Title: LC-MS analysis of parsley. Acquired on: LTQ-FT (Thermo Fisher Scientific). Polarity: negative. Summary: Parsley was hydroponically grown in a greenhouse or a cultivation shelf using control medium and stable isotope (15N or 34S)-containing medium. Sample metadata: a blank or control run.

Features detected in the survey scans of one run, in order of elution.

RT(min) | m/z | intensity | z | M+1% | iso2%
92.86 | 789.619 | 2.3e3 | - | - | -
92.86 | 425.213 | 1.6e3 | - | - | -
92.86 | 368.496 | 1.4e3 | - | - | -
92.86 | 394.818 | 1.2e3 | - | - | -
92.86 | 325.144 | 1.0e3 | - | - | -
92.86 | 341.252 | 8.2e2 | - | - | -
92.86 | 993.415 | 7.4e2 | - | - | -
92.86 | 453.263 | 7.4e2 | - | - | -
92.86 | 381.241 | 7.3e2 | - | - | -
92.90 | 482.211 | 1.2e3 | - | - | -
92.90 | 830.417 | 1.1e3 | - | - | -
92.90 | 482.858 | 9.2e2 | - | - | -
92.90 | 559.021 | 8.7e2 | - | - | -
92.95 | 257.212 | 2.3e3 | - | - | -
92.95 | 449.944 | 8.1e2 | - | - | -
92.95 | 744.478 | 7.1e2 | - | - | -
92.99 | 614.142 | 1.7e3 | - | - | -
93.04 | 1381.835 | 2.2e3 | - | - | -
93.04 | 345.468 | 1.4e3 | - | - | -
93.04 | 368.499 | 1.3e3 | - | - | -
93.04 | 394.823 | 1.2e3 | - | - | -
93.04 | 460.619 | 9.3e2 | - | - | -
93.04 | 689.583 | 9.2e2 | - | - | -
93.04 | 390.276 | 9.1e2 | - | - | -
93.04 | 263.215 | 8.8e2 | - | - | -
93.04 | 443.259 | 8.5e2 | - | - | -
93.08 | 1105.480 | 2.2e3 | - | - | -
93.08 | 915.437 | 1.7e3 | 1 | 56 | -
93.08 | 921.239 | 1.5e3 | - | - | -
93.08 | 343.267 | 1.2e3 | - | - | -
93.08 | 425.192 | 1.0e3 | - | - | -
93.08 | 272.231 | 9.9e2 | - | - | -
93.08 | 399.834 | 8.2e2 | - | - | -
93.13 | 789.638 | 2.3e3 | - | - | -
93.13 | 345.474 | 1.1e3 | - | - | -
93.18 | 614.183 | 1.4e3 | - | - | -
93.18 | 325.152 | 1.2e3 | - | - | -
93.18 | 479.747 | 8.1e2 | - | - | -
93.22 | 515.865 | 1.2e3 | - | - | -
93.22 | 745.547 | 1.0e3 | - | - | -
